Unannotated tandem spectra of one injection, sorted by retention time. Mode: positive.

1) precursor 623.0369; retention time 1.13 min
289.943 / 5 | 331.956 / 8 | 351.958 / 6 | 373.968 / 4 | 393.970 / 15 | 413.977 / 13 | 415.974 / 11 | 455.987 / 19 | 475.993 / 16 | 477.990 / 29 | 540.007 / 85 | 541.009 / 10 | 558.018 / 27 | 623.031 / 100

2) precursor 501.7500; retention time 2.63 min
181.064 / 9 | 199.072 / 7 | 217.081 / 60 | 232.139 / 19 | 245.077 / 100 | 258.111 / 7 | 315.131 / 7 | 328.204 / 12 | 344.147 / 8 | 345.228 / 13 | 372.185 / 7 | 413.177 / 7 | 416.265 / 19 | 431.187 / 6

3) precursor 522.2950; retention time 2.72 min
72.081 / 12 | 185.165 / 100 | 201.123 / 12 | 213.159 / 95 | 214.164 / 15 | 300.192 / 39 | 372.698 / 71 | 373.199 / 23 | 407.211 / 19 | 407.709 / 12 | 416.214 / 44 | 416.718 / 15 | 499.251 / 17 | 513.274 / 12

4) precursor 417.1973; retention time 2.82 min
70.064 / 6 | 86.097 / 9 | 110.072 / 28 | 120.080 / 100 | 121.084 / 8 | 187.148 / 7 | 195.091 / 7 | 208.072 / 6 | 219.133 / 7 | 225.100 / 6 | 235.104 / 8 | 263.102 / 9 | 282.118 / 11 | 371.164 / 8

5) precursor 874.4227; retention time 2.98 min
213.088 / 5 | 284.126 / 8 | 304.148 / 4 | 355.162 / 5 | 401.204 / 100 | 402.207 / 19 | 456.209 / 13 | 474.221 / 7 | 502.251 / 8 | 503.253 / 5 | 614.278 / 4 | 757.331 / 11 | 838.395 / 7 | 874.418 / 50

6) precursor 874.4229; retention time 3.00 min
86.096 / 4 | 213.087 / 5 | 284.124 / 12 | 286.136 / 5 | 343.125 / 5 | 401.202 / 100 | 402.205 / 20 | 403.209 / 6 | 456.209 / 12 | 474.217 / 8 | 502.250 / 10 | 757.341 / 11 | 838.395 / 5 | 874.414 / 31

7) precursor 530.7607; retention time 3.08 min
84.044 / 17 | 101.070 / 13 | 110.073 / 14 | 118.086 / 40 | 120.081 / 100 | 121.084 / 14 | 183.112 / 18 | 228.132 / 17 | 229.121 / 26 | 235.112 / 33 | 263.102 / 46 | 416.701 / 24 | 417.203 / 14 | 472.214 / 15

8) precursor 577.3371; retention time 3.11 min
86.097 / 8 | 129.102 / 12 | 213.157 / 9 | 231.107 / 5 | 244.128 / 13 | 301.196 / 5 | 388.886 / 5 | 436.163 / 5 | 452.114 / 5 | 477.276 / 10 | 519.294 / 5 | 568.324 / 11 | 575.292 / 5 | 577.332 / 100

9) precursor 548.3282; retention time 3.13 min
86.096 / 50 | 129.104 / 14 | 199.182 / 100 | 203.105 / 17 | 227.174 / 45 | 231.097 / 34 | 244.166 / 33 | 325.187 / 26 | 326.192 / 12 | 358.208 / 18 | 435.240 / 22 | 483.292 / 14 | 539.320 / 32 | 540.320 / 18

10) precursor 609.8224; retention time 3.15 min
110.070 / 13 | 156.078 / 21 | 206.127 / 6 | 219.151 / 7 | 223.156 / 57 | 224.160 / 6 | 247.143 / 6 | 251.150 / 100 | 252.153 / 10 | 389.701 / 6 | 423.238 / 23 | 425.245 / 6 | 484.750 / 8 | 609.818 / 50

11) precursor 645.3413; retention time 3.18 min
156.076 / 30 | 181.106 / 9 | 209.104 / 69 | 210.107 / 14 | 322.185 / 57 | 323.191 / 28 | 330.171 / 20 | 380.202 / 11 | 423.237 / 19 | 428.247 / 8 | 541.788 / 14 | 643.305 / 9 | 643.364 / 10 | 645.335 / 100

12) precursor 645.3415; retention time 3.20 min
201.126 / 12 | 209.102 / 92 | 210.107 / 24 | 215.137 / 14 | 322.186 / 100 | 323.191 / 39 | 423.238 / 17 | 443.249 / 18 | 535.767 / 13 | 562.183 / 11 | 615.269 / 12 | 619.314 / 11 | 623.869 / 11 | 645.333 / 91

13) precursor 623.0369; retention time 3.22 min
289.944 / 5 | 331.956 / 8 | 351.959 / 6 | 393.971 / 17 | 413.976 / 11 | 415.972 / 14 | 455.988 / 14 | 457.983 / 6 | 475.994 / 18 | 477.990 / 33 | 540.006 / 83 | 541.009 / 8 | 558.015 / 30 | 623.031 / 100

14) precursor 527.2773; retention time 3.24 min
70.063 / 4 | 120.080 / 16 | 141.104 / 6 | 187.108 / 100 | 188.109 / 10 | 209.103 / 23 | 229.153 / 5 | 282.185 / 4 | 298.144 / 6 | 322.187 / 33 | 385.252 / 4 | 417.213 / 5 | 525.288 / 23

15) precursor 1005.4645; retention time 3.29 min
383.192 / 24 | 514.226 / 9 | 532.244 / 90 | 533.245 / 31 | 534.243 / 12 | 633.291 / 12 | 720.322 / 9 | 757.340 / 22 | 820.388 / 10 | 838.388 / 15 | 856.411 / 39 | 857.411 / 21 | 987.448 / 10 | 1005.456 / 100

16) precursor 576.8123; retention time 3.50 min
141.101 / 7 | 159.090 / 12 | 169.097 / 34 | 170.100 / 9 | 209.103 / 16 | 215.140 / 18 | 286.175 / 100 | 287.178 / 21 | 322.184 / 20 | 323.191 / 9 | 387.224 / 8 | 425.212 / 10 | 473.745 / 11 | 567.799 / 10

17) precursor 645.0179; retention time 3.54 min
143.119 / 17 | 201.104 / 14 | 329.146 / 13 | 330.126 / 16 | 415.213 / 50 | 416.216 / 38 | 511.315 / 12 | 622.038 / 13 | 645.016 / 100

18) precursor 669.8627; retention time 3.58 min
70.065 / 5 | 120.084 / 7 | 187.109 / 100 | 188.110 / 12 | 230.158 / 5 | 288.156 / 7 | 442.279 / 6 | 547.793 / 7 | 576.795 / 5 | 607.362 / 8 | 608.357 / 7 | 622.028 / 7 | 623.008 / 6 | 661.355 / 7

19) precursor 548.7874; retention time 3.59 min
70.064 / 8 | 86.097 / 8 | 125.072 / 7 | 136.076 / 60 | 235.144 / 64 | 236.148 / 11 | 256.143 / 13 | 263.139 / 41 | 284.137 / 10 | 408.713 / 14 | 417.716 / 100 | 418.217 / 43 | 418.718 / 13 | 450.249 / 8

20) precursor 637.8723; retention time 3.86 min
72.082 / 9 | 86.096 / 23 | 199.184 / 31 | 227.176 / 100 | 228.177 / 19 | 326.243 / 50 | 327.252 / 13 | 344.191 / 10 | 362.210 / 10 | 425.311 / 18 | 425.718 / 12 | 489.305 / 11 | 525.289 / 8 | 588.379 / 9

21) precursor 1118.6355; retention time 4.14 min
385.190 / 5 | 425.316 / 5 | 531.257 / 88 | 532.256 / 11 | 588.378 / 10 | 589.377 / 6 | 647.325 / 6 | 686.437 / 5 | 694.323 / 17 | 695.312 / 6 | 696.328 / 8 | 793.386 / 5 | 794.396 / 6 | 1118.624 / 100

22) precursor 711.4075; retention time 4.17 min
171.149 / 12 | 199.180 / 45 | 227.176 / 81 | 228.179 / 14 | 326.245 / 100 | 327.247 / 20 | 397.319 / 18 | 417.716 / 15 | 425.312 / 51 | 426.317 / 19 | 489.310 / 21 | 499.247 / 17 | 560.382 / 15 | 588.376 / 28

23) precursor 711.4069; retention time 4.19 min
199.181 / 30 | 227.175 / 100 | 228.181 / 17 | 326.243 / 77 | 397.319 / 26 | 417.715 / 17 | 418.217 / 18 | 425.312 / 68 | 489.305 / 23 | 499.250 / 18 | 499.746 / 18 | 588.381 / 35 | 589.374 / 17 | 711.403 / 26

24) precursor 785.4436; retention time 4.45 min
199.180 / 30 | 227.176 / 76 | 326.245 / 100 | 327.249 / 23 | 425.311 / 70 | 426.317 / 21 | 475.294 / 24 | 489.307 / 27 | 560.383 / 25 | 572.777 / 25 | 588.374 / 54 | 671.846 / 26 | 672.356 / 20 | 785.436 / 88

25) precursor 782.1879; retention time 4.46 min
199.183 / 31 | 227.176 / 93 | 312.229 / 14 | 326.244 / 100 | 327.245 / 27 | 397.317 / 21 | 425.313 / 52 | 426.314 / 16 | 475.291 / 16 | 489.311 / 22 | 560.379 / 18 | 572.778 / 24 | 588.375 / 63 | 589.379 / 21

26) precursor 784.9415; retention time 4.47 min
199.180 / 17 | 227.176 / 89 | 326.244 / 100 | 327.247 / 18 | 425.312 / 76 | 426.316 / 15 | 475.290 / 16 | 489.308 / 34 | 491.249 / 25 | 560.381 / 18 | 572.783 / 19 | 588.374 / 60 | 589.383 / 20 | 784.934 / 62

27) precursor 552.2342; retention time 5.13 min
121.102 / 10 | 201.163 / 9 | 395.226 / 59 | 396.226 / 16 | 413.237 / 100 | 414.242 / 41 | 431.247 / 38 | 449.262 / 10 | 493.191 / 73 | 494.199 / 17 | 511.204 / 82 | 512.209 / 18 | 513.209 / 10 | 529.216 / 18

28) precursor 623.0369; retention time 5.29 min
269.938 / 5 | 331.953 / 7 | 351.958 / 5 | 393.971 / 16 | 413.975 / 12 | 415.973 / 8 | 455.985 / 13 | 457.984 / 5 | 475.994 / 15 | 477.989 / 28 | 540.006 / 100 | 541.008 / 11 | 558.018 / 30 | 623.032 / 100

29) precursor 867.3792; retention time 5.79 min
437.198 / 6 | 453.168 / 100 | 453.224 / 4 | 454.174 / 21 | 455.171 / 16 | 730.786 / 4

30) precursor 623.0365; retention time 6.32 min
287.946 / 5 | 289.950 / 5 | 331.951 / 4 | 393.969 / 18 | 413.977 / 11 | 415.972 / 13 | 455.988 / 12 | 457.981 / 6 | 475.993 / 13 | 477.988 / 22 | 540.006 / 95 | 541.011 / 9 | 558.017 / 34 | 623.031 / 100

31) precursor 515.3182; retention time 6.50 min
86.096 / 7 | 104.107 / 53 | 146.980 / 7 | 313.276 / 4 | 459.248 / 100 | 460.251 / 14

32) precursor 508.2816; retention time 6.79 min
86.097 / 5 | 104.107 / 100 | 105.111 / 4 | 124.999 / 5 | 184.074 / 33 | 337.272 / 5 | 508.286 / 5

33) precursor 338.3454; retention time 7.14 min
81.070 / 16 | 110.975 / 13 | 197.062 / 11 | 321.209 / 100 | 322.214 / 29

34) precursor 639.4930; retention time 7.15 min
321.210 / 14 | 339.222 / 63 | 340.223 / 15 | 357.232 / 100 | 358.236 / 22 | 375.242 / 45 | 376.245 / 7 | 639.487 / 21

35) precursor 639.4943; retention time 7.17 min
321.211 / 12 | 339.221 / 73 | 340.224 / 14 | 357.231 / 100 | 358.234 / 26 | 375.241 / 37 | 376.245 / 12 | 639.487 / 16

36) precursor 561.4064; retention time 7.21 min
104.107 / 20 | 125.000 / 5 | 184.072 / 3 | 295.107 / 3 | 391.333 / 4 | 561.398 / 100

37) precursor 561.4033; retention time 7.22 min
104.108 / 23 | 105.110 / 5 | 125.000 / 4 | 184.075 / 6 | 561.396 / 100

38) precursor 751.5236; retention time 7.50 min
80.947 / 6 | 406.887 / 4 | 605.401 / 8 | 627.257 / 6 | 633.746 / 4 | 751.517 / 100

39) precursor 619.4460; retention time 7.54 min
289.941 / 4 | 291.937 / 4 | 331.954 / 8 | 351.959 / 7 | 393.969 / 11 | 413.979 / 10 | 415.971 / 13 | 455.988 / 18 | 475.993 / 21 | 477.988 / 30 | 540.006 / 100 | 541.012 / 9 | 558.015 / 33 | 619.441 / 81

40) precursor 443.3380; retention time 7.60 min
181.083 / 6 | 182.986 / 4 | 337.206 / 6 | 338.206 / 11 | 443.335 / 100

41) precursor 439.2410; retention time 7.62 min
175.031 / 9 | 319.196 / 68 | 320.194 / 8 | 337.205 / 100 | 356.215 / 8

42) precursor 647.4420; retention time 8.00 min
343.195 / 100 | 344.199 / 26 | 345.201 / 6 | 361.203 / 30 | 362.204 / 11 | 363.216 / 5

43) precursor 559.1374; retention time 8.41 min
301.049 / 5 | 301.213 / 4 | 559.132 / 100

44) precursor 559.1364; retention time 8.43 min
73.048 / 2 | 207.030 / 2 | 224.068 / 2 | 225.064 / 2 | 269.001 / 2 | 283.056 / 2 | 288.011 / 2 | 299.061 / 3 | 301.053 / 2 | 355.068 / 2 | 356.068 / 2 | 357.065 / 5 | 358.082 / 2 | 559.130 / 100

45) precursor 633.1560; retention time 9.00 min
224.064 / 2 | 225.063 / 3 | 268.993 / 1 | 285.008 / 2 | 299.063 / 2 | 301.063 / 2 | 355.068 / 2 | 356.062 / 2 | 357.069 / 5 | 361.027 / 2 | 373.107 / 1 | 431.086 / 2 | 619.539 / 1 | 633.150 / 100

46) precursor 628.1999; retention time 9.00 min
73.049 / 18 | 149.044 / 18 | 223.062 / 60 | 224.064 / 19 | 225.044 / 26 | 267.001 / 26 | 281.050 / 30 | 285.011 / 42 | 299.059 / 25 | 355.070 / 100 | 356.072 / 35 | 357.073 / 15 | 359.029 / 15 | 371.097 / 16

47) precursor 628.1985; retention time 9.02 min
223.063 / 31 | 226.045 / 15 | 266.998 / 22 | 281.052 / 16 | 285.008 / 35 | 286.004 / 13 | 287.010 / 18 | 299.062 / 45 | 341.019 / 14 | 355.069 / 100 | 356.071 / 28 | 360.030 / 13 | 371.108 / 22 | 429.081 / 26

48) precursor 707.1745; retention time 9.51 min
223.066 / 1 | 225.064 / 1 | 284.812 / 1 | 287.016 / 1 | 299.080 / 1 | 355.066 / 2 | 356.069 / 2 | 357.068 / 4 | 358.063 / 1 | 359.029 / 1 | 359.069 / 1 | 360.029 / 2 | 373.098 / 1 | 707.168 / 100

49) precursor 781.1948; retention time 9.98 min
149.045 / 3 | 223.065 / 3 | 225.049 / 3 | 299.064 / 3 | 355.069 / 8 | 356.071 / 8 | 357.067 / 5 | 359.027 / 4 | 371.104 / 3 | 372.103 / 3 | 373.101 / 3 | 429.088 / 3 | 430.091 / 3 | 781.186 / 100

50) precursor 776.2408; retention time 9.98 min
223.064 / 61 | 297.082 / 21 | 299.062 / 51 | 341.019 / 22 | 355.074 / 100 | 356.071 / 58 | 357.068 / 37 | 359.030 / 28 | 371.100 / 62 | 373.097 / 19 | 429.089 / 43 | 430.086 / 19 | 431.087 / 24 | 445.119 / 28

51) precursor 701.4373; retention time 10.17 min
281.050 / 7 | 293.133 / 7 | 299.062 / 11 | 301.069 / 5 | 342.771 / 6 | 355.070 / 14 | 445.114 / 6 | 613.576 / 7 | 701.430 / 100

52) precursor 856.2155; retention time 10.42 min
223.066 / 12 | 301.065 / 12 | 355.071 / 25 | 356.070 / 38 | 357.067 / 37 | 358.069 / 20 | 361.023 / 11 | 371.103 / 21 | 372.103 / 20 | 373.097 / 26 | 374.100 / 13 | 431.092 / 18 | 447.115 / 10 | 856.203 / 100

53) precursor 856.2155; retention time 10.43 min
223.065 / 15 | 225.065 / 13 | 299.067 / 16 | 355.072 / 44 | 356.071 / 53 | 357.069 / 40 | 358.070 / 21 | 359.029 / 14 | 371.104 / 21 | 372.103 / 28 | 373.101 / 29 | 374.094 / 13 | 431.083 / 13 | 856.207 / 100

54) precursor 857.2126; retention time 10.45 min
225.065 / 6 | 301.060 / 6 | 355.072 / 8 | 356.069 / 29 | 357.073 / 15 | 358.066 / 7 | 359.067 / 5 | 373.098 / 10 | 432.081 / 5 | 446.120 / 5 | 448.120 / 5 | 506.108 / 7 | 855.203 / 100 | 857.205 / 64

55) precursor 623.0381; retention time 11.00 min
123.043 / 10 | 253.104 / 9 | 253.136 / 12 | 311.147 / 8 | 393.961 / 8 | 415.982 / 11 | 455.992 / 15 | 457.984 / 8 | 475.992 / 10 | 477.992 / 21 | 540.004 / 81 | 558.017 / 12 | 621.415 / 8 | 623.031 / 100

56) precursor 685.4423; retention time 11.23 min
685.436 / 100

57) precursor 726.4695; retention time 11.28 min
685.436 / 100 | 686.441 / 45 | 687.443 / 10

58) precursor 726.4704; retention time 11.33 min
685.435 / 100 | 686.438 / 44 | 687.445 / 11

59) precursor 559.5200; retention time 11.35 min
90.976 / 15 | 123.042 / 5 | 175.031 / 7 | 181.085 / 6 | 181.949 / 6 | 226.951 / 11 | 227.952 / 8 | 255.123 / 7 | 331.227 / 6 | 336.989 / 7 | 519.254 / 9 | 559.516 / 100

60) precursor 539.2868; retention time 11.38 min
73.047 / 8 | 179.068 / 5 | 211.069 / 6 | 226.953 / 11 | 233.076 / 5 | 267.120 / 5 | 281.295 / 15 | 282.279 / 100 | 283.282 / 20 | 284.296 / 8 | 299.306 / 18 | 300.310 / 10 | 312.157 / 5 | 537.265 / 13

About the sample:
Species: Homo sapiens
Mass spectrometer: maXis
Study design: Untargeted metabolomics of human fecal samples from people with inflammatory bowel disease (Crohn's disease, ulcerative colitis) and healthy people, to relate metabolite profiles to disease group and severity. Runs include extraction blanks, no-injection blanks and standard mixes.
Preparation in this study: Fecal extracts analysed by C18 reversed-phase UHPLC coupled to a high-resolution Q-Exactive mass spectrometer.
Material: feces
Clinical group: Crohn's disease
Data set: IBD Severity Part 2 Human Samples
